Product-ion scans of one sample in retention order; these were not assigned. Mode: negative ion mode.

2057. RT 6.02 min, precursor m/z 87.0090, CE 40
-----
[87.0090 100]
[76.3133 19]
[71.6770 16]
[59.1111 16]
[58.6810 15]
[52.6167 16]
-----

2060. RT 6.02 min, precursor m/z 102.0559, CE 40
-----
[102.0559 100]
[77.0897 11]
[54.9736 11]
-----

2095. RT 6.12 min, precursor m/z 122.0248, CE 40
-----
[122.0245 100]
[66.0626 25]
[61.9882 99]
[60.0171 32]
-----

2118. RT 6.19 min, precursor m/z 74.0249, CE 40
-----
[74.0249 100]
[51.4594 2]
-----

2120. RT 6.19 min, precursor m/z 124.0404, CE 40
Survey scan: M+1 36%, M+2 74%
-----
[122.4338 85]
[81.0343 100]
[74.9484 78]
[57.2774 73]
[51.4739 67]
-----

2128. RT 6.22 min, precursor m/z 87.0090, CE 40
-----
[87.0089 100]
[63.4442 25]
-----

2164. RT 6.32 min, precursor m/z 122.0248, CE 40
-----
[122.0246 100]
[91.8631 25]
[61.9882 82]
-----

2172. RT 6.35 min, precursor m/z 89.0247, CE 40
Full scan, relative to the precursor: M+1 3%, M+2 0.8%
-----
[89.0247 100]
-----

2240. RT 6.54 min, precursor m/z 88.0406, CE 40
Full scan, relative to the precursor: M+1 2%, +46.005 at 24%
-----
[88.0407 100]
[52.8825 1]
-----

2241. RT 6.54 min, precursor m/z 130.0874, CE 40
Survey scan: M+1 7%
-----
[130.0873 100]
[88.0405 3]
-----

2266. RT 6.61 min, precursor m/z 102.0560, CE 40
-----
[102.0559 100]
[54.9484 7]
-----

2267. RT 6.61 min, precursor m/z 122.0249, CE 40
-----
[122.0247 100]
[61.9882 82]
[53.0545 20]
-----

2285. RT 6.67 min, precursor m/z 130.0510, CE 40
-----
[130.0510 34]
[88.0409 100]
-----

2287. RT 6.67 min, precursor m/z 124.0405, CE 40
-----
[104.7092 69]
[104.3969 58]
[89.0248 100]
[63.3026 63]
[62.4534 53]
[62.2795 57]
[61.8923 50]
[59.7863 68]
[59.7560 67]
[50.8708 49]
-----

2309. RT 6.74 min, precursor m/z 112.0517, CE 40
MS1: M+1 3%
-----
[112.0516 100]
[68.9957 4]
-----

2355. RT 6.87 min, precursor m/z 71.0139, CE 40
-----
[71.0141 100]
[57.3688 83]
-----

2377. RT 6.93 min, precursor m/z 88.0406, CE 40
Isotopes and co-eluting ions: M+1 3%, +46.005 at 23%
-----
[88.0406 100]
[85.9757 1]
-----

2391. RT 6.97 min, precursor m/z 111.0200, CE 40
-----
[111.0199 100]
[76.7736 5]
[72.3720 4]
[65.3595 4]
[64.5705 5]
[64.4976 5]
[60.4678 4]
[58.4612 4]
-----

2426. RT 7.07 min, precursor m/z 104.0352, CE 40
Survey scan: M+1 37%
-----
[104.0350 94]
[74.0248 92]
[72.0092 100]
[64.9946 40]
-----

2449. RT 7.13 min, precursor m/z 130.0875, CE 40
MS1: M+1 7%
-----
[130.0873 100]
[88.0407 4]
-----

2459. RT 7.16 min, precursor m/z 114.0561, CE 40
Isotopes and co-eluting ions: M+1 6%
-----
[114.0560 100]
[66.0349 2]
-----

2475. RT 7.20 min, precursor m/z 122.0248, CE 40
-----
[122.0248 100]
[94.0300 29]
[71.0698 21]
[62.0213 22]
[61.9882 65]
-----

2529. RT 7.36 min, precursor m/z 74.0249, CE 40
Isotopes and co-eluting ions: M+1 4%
-----
[74.0249 100]
[64.5449 2]
[64.3928 2]
[50.7764 1]
-----

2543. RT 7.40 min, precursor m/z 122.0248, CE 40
-----
[122.0246 100]
[94.0299 22]
[61.9882 77]
-----

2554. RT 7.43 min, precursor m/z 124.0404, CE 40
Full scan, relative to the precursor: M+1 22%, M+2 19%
-----
[115.6032 100]
[92.5314 85]
[63.5321 75]
[59.0137 93]
-----

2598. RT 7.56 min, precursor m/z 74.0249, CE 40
-----
[74.0249 100]
[71.5580 2]
[67.5821 2]
[64.9197 2]
[55.8228 1]
[50.7685 1]
-----

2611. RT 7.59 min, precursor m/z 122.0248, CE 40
-----
[122.0245 100]
[94.0298 38]
[61.9881 47]
[60.0168 25]
-----

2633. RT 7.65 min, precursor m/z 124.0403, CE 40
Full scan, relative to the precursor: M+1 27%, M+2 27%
-----
[119.0010 61]
[109.9645 51]
[70.2210 55]
[59.4439 48]
[59.0138 100]
-----

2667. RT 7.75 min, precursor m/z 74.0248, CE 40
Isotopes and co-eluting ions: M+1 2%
-----
[74.0248 100]
[55.0667 2]
-----

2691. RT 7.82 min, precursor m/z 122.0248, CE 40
-----
[122.0246 100]
[94.8821 24]
[85.0772 26]
[78.0662 22]
[61.9882 27]
[60.0169 26]
-----

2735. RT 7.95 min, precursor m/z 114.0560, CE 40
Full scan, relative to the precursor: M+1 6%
-----
[114.0560 100]
[66.0351 1]
-----

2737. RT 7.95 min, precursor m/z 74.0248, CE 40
-----
[74.0248 100]
[56.4325 1]
-----

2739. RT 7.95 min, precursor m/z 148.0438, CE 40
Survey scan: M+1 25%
-----
[120.0667 100]
[112.0570 40]
[88.0406 82]
[70.0299 83]
-----

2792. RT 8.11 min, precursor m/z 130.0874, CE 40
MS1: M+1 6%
-----
[130.0874 100]
[88.0407 3]
-----

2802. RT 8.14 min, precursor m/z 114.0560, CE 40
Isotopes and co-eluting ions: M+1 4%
-----
[114.0560 100]
[66.0348 2]
-----

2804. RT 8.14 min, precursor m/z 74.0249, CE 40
-----
[74.0248 100]
[58.9751 1]
[55.8734 1]
[52.5686 1]
-----

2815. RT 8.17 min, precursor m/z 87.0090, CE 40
-----
[87.0091 100]
-----

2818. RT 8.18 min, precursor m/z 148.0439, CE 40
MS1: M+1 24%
-----
[148.0416 32]
[120.0667 100]
[88.0405 72]
[67.5181 26]
-----

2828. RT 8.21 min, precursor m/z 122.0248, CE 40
-----
[122.0243 100]
[105.9632 27]
[67.9460 25]
[61.9882 68]
-----

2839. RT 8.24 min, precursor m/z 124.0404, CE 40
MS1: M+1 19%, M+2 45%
-----
[103.3230 34]
[96.6881 30]
[83.7962 32]
[66.4179 35]
[59.0137 100]
[56.9441 29]
[55.6168 29]
-----

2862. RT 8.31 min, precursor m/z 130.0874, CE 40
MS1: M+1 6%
-----
[130.0874 100]
[88.0408 4]
-----

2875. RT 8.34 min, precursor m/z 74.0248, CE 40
-----
[74.0249 100]
-----

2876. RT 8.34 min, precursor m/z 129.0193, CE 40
-----
[85.0300 100]
-----

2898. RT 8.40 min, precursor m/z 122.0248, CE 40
-----
[122.0247 100]
[94.0297 43]
[61.9882 66]
[60.0172 22]
-----

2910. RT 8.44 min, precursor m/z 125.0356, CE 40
-----
[125.0356 97]
[86.0140 23]
[59.0137 100]
-----

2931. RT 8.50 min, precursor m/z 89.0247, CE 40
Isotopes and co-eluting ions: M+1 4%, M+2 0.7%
-----
[89.0246 100]
-----

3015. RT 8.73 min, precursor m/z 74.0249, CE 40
-----
[74.0249 100]
[53.0048 1]
-----

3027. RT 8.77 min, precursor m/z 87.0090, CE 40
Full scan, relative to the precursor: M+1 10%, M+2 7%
-----
[87.0091 100]
[80.4379 23]
[72.7656 23]
[67.5878 20]
[63.7227 22]
[59.2959 22]
[54.8293 20]
-----

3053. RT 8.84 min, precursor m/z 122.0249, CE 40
-----
[122.0247 100]
[61.9883 54]
[60.0169 77]
-----

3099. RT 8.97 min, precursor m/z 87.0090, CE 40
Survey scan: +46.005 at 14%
-----
[87.0090 100]
[69.1557 25]
[65.1596 27]
-----

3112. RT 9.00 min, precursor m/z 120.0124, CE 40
-----
[61.9882 8]
[60.0171 82]
[59.0137 100]
-----

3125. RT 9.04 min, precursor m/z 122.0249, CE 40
-----
[122.0247 100]
[85.1061 29]
[61.9882 57]
[60.0170 52]
-----

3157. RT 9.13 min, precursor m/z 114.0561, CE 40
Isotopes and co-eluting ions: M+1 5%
-----
[114.0560 100]
[66.0348 2]
-----

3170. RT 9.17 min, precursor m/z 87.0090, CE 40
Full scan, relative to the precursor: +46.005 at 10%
-----
[87.0089 100]
-----

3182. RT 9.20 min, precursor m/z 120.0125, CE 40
-----
[61.9882 8]
[60.0171 88]
[59.0137 100]
-----

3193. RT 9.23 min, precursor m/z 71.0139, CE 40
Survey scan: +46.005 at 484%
-----
[71.0139 100]
-----

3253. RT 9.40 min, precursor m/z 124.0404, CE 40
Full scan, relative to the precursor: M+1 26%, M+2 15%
-----
[115.2534 26]
[68.6503 20]
[68.1118 21]
[59.0137 100]
[55.4675 25]
-----

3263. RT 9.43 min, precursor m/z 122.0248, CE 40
-----
[122.0244 78]
[107.1828 55]
[81.2624 58]
[80.4145 54]
[69.4924 53]
[61.9882 100]
[57.3450 52]
[57.2303 67]
[57.2174 44]
[50.6586 46]
-----

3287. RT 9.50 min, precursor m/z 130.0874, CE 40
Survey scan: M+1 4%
-----
[130.0874 100]
[88.0407 3]
-----

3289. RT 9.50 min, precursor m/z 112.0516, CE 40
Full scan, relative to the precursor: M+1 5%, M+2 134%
-----
[112.0516 100]
[68.9959 3]
-----

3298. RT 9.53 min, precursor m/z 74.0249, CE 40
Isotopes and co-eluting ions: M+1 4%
-----
[74.0248 100]
[69.2921 2]
[64.7845 2]
[62.1930 2]
[61.2055 2]
-----

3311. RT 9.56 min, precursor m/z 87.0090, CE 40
-----
[87.0091 100]
[76.7666 22]
-----

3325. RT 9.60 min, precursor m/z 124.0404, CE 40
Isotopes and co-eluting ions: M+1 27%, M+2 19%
-----
[107.6284 36]
[80.8768 32]
[77.2344 32]
[74.2319 31]
[66.0610 29]
[59.0136 100]
[50.8796 29]
-----

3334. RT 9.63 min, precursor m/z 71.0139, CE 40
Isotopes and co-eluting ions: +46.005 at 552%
-----
[71.0139 100]
[61.8706 17]
-----

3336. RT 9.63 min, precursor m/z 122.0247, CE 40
-----
[122.0246 100]
[94.0294 28]
[94.0220 22]
[87.1031 22]
[61.9883 54]
-----

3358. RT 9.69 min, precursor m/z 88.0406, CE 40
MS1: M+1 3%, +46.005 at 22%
-----
[88.0406 100]
[53.2604 1]
-----

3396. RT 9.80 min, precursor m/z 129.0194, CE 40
-----
[129.0184 90]
[85.0299 100]
-----

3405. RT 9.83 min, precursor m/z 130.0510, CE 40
-----
[130.0511 45]
[88.0405 100]
-----

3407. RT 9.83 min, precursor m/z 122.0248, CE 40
-----
[122.0247 100]
[118.3515 34]
[94.0299 40]
[90.6433 32]
[83.6456 29]
[70.4814 28]
[57.4170 26]
[56.2816 28]
[53.1935 28]
[52.1897 24]
-----

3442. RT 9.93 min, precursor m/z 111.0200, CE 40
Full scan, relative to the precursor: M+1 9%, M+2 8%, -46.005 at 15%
-----
[111.0199 100]
[110.9999 4]
-----

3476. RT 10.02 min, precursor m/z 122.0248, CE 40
-----
[122.0244 100]
[94.0298 41]
[78.0356 26]
[62.0209 18]
-----

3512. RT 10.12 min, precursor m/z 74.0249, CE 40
-----
[74.0248 100]
[69.6138 2]
[57.9934 2]
-----

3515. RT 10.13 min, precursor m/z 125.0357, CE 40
-----
[125.0359 85]
[112.9949 24]
[91.4021 26]
[59.0137 100]
-----

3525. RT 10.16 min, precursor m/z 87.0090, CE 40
-----
[87.0091 100]
[71.6945 27]
[69.4915 26]
[66.4639 27]
[59.2241 25]
[56.4510 23]
[52.8752 29]
-----

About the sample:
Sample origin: Homo sapiens
MS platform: Thermo Q Exactive Plus Orbitrap
Preparation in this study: CD163 magnetic bead isolation of myeloid cells, dried, reconstituted in 50% acetonitrile; HILIC XBridge Amide column, Q Exactive Plus, positive/negative polarity switching, m/z 70-850.
Sample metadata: material: tumor-infiltrating myeloid cells; clinical group: glioblastoma; chromatography: HILIC; Water''s Xbridge amide (100 x 3mm, 3.5 um); treatment: Tumor
Study: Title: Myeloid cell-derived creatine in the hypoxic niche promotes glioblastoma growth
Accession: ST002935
